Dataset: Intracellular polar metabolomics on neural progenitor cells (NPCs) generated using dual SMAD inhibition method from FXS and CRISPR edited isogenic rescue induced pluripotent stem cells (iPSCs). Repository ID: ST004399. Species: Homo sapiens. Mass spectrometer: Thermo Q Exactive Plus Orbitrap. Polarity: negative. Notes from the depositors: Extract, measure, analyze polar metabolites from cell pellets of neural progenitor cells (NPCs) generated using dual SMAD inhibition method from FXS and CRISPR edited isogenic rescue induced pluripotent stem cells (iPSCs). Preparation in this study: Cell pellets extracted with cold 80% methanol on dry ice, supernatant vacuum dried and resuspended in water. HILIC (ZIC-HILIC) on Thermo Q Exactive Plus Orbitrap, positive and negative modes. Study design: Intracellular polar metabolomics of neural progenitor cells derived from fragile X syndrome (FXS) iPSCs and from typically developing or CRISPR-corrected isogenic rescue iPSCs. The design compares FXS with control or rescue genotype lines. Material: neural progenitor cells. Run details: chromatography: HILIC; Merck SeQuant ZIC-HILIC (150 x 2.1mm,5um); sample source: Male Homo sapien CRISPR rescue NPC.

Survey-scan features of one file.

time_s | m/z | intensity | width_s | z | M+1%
872 | 215.093 | 6.4e4 | 10 | - | -
875 | 133.050 | 4.9e5 | 6 | - | -
875 | 177.041 | 1.1e5 | 77 | - | -
875 | 165.077 | 1.0e5 | 51 | - | -
875 | 180.077 | 8.3e4 | 23 | - | -
875 | 141.066 | 7.9e4 | 87 | - | -
875 | 72.008 | 6.2e4 | 10 | - | -
875 | 193.023 | 6.1e4 | 17 | - | -
876 | 196.928 | 6.8e4 | 42 | - | -
881 | 133.051 | 6.2e5 | 6 | - | -
881 | 137.046 | 1.3e5 | 14 | - | -
881 | 135.019 | 1.3e5 | 49 | - | -
881 | 199.073 | 1.1e5 | 46 | - | -
881 | 203.093 | 1.1e5 | 49 | - | -
881 | 162.030 | 1.1e5 | 28 | - | -
881 | 185.046 | 1.1e5 | 32 | - | -
881 | 135.066 | 1.0e5 | 101 | - | -
881 | 169.051 | 1.0e5 | 65 | - | -
881 | 123.030 | 9.7e4 | 20 | - | -
881 | 218.068 | 9.6e4 | 7 | - | -
881 | 147.055 | 9.2e4 | 110 | - | -
881 | 155.035 | 8.9e4 | 6 | - | -
881 | 176.082 | 8.8e4 | 33 | - | -
881 | 191.093 | 8.7e4 | 6 | - | -
881 | 182.046 | 8.5e4 | 13 | - | -
881 | 170.046 | 8.2e4 | 52 | - | -
881 | 213.078 | 7.8e4 | 6 | - | -
881 | 190.061 | 7.8e4 | 20 | - | -
881 | 149.054 | 7.8e4 | 10 | - | -
881 | 192.077 | 7.2e4 | 6 | - | -
881 | 141.029 | 6.6e4 | 9 | - | -
881 | 212.057 | 6.5e4 | 6 | - | -
881 | 167.057 | 6.3e4 | 17 | - | -
882 | 186.517 | 1.3e5 | 169 | - | -
882 | 172.051 | 9.9e4 | 58 | - | -
882 | 142.040 | 8.9e4 | 59 | - | -
883 | 133.050 | 4.5e5 | 33 | - | -
883 | 109.941 | 2.0e5 | 216 | - | -
883 | 186.933 | 6.4e4 | 13 | - | -
885 | 138.940 | 8.9e4 | 128 | - | -
885 | 157.030 | 6.5e4 | 10 | - | -
886 | 94.976 | 1.1e5 | 13 | - | -
888 | 97.003 | 7.3e4 | 19 | - | -
888 | 126.030 | 6.8e4 | 7 | - | -
888 | 167.057 | 6.5e4 | 7 | - | -
888 | 474.844 | 8.1e4 | 181 | - | -
889 | 217.073 | 8.0e4 | 48 | - | -
889 | 84.019 | 7.2e4 | 14 | - | -
889 | 190.061 | 7.1e4 | 19 | - | -
889 | 126.018 | 6.7e4 | 38 | - | -
891 | 74.992 | 1.7e5 | 7 | - | -
891 | 117.045 | 6.7e4 | 9 | - | -
894 | 95.012 | 1.3e5 | 85 | - | -
894 | 136.942 | 1.1e5 | 152 | - | -
895 | 170.081 | 7.9e4 | 16 | - | -
895 | 134.041 | 7.3e4 | 78 | - | -
895 | 150.041 | 6.9e4 | 56 | - | -
895 | 186.933 | 6.2e4 | 20 | - | -
895 | 396.866 | 7.3e4 | 203 | - | -
896 | 162.955 | 1.8e5 | 193 | - | -
898 | 74.992 | 1.4e5 | 80 | - | -
898 | 390.881 | 7.2e4 | 217 | - | -
898 | 141.937 | 7.2e4 | 23 | - | -
898 | 158.126 | 7.1e4 | 56 | - | -
902 | 187.515 | 6.2e4 | 9 | - | -
904 | 180.077 | 7.0e4 | 12 | - | -
905 | 118.021 | 7.0e4 | 26 | - | -
908 | 164.950 | 8.3e4 | 135 | - | -
910 | 97.003 | 7.9e4 | 9 | - | -
911 | 132.019 | 1.2e5 | 25 | - | -
911 | 91.039 | 7.1e4 | 42 | - | -
911 | 154.061 | 6.4e4 | 32 | - | -
914 | 76.003 | 9.1e4 | 33 | - | -
915 | 94.040 | 6.6e4 | 10 | - | -
917 | 133.051 | 5.4e5 | 43 | - | -
917 | 137.046 | 9.7e4 | 19 | - | -
917 | 132.037 | 7.6e4 | 88 | - | -
917 | 153.055 | 7.4e4 | 9 | - | -
917 | 123.030 | 7.2e4 | 17 | - | -
917 | 117.045 | 6.8e4 | 6 | - | -
917 | 176.950 | 6.5e4 | 13 | - | -
917 | 141.029 | 6.2e4 | 9 | - | -
918 | 165.018 | 6.9e4 | 22 | - | -
920 | 143.915 | 6.1e4 | 9 | - | -
923 | 196.909 | 7.4e4 | 26 | - | -
924 | 152.001 | 8.9e4 | 20 | - | -
925 | 274.873 | 1.8e5 | 76 | - | -
925 | 213.078 | 9.0e4 | 75 | - | -
925 | 104.024 | 7.5e4 | 7 | - | -
925 | 141.066 | 6.2e4 | 29 | - | -
925 | 179.034 | 6.1e4 | 23 | - | -
927 | 181.050 | 7.5e4 | 35 | - | -
927 | 126.030 | 6.5e4 | 9 | - | -
928 | 170.081 | 6.3e4 | 23 | - | -
930 | 133.050 | 5.1e5 | 20 | - | -
930 | 147.030 | 1.4e5 | 28 | - | -
930 | 162.030 | 1.1e5 | 42 | - | -
930 | 137.046 | 1.1e5 | 22 | - | -
930 | 191.093 | 9.6e4 | 14 | - | -
930 | 84.019 | 7.4e4 | 10 | - | -
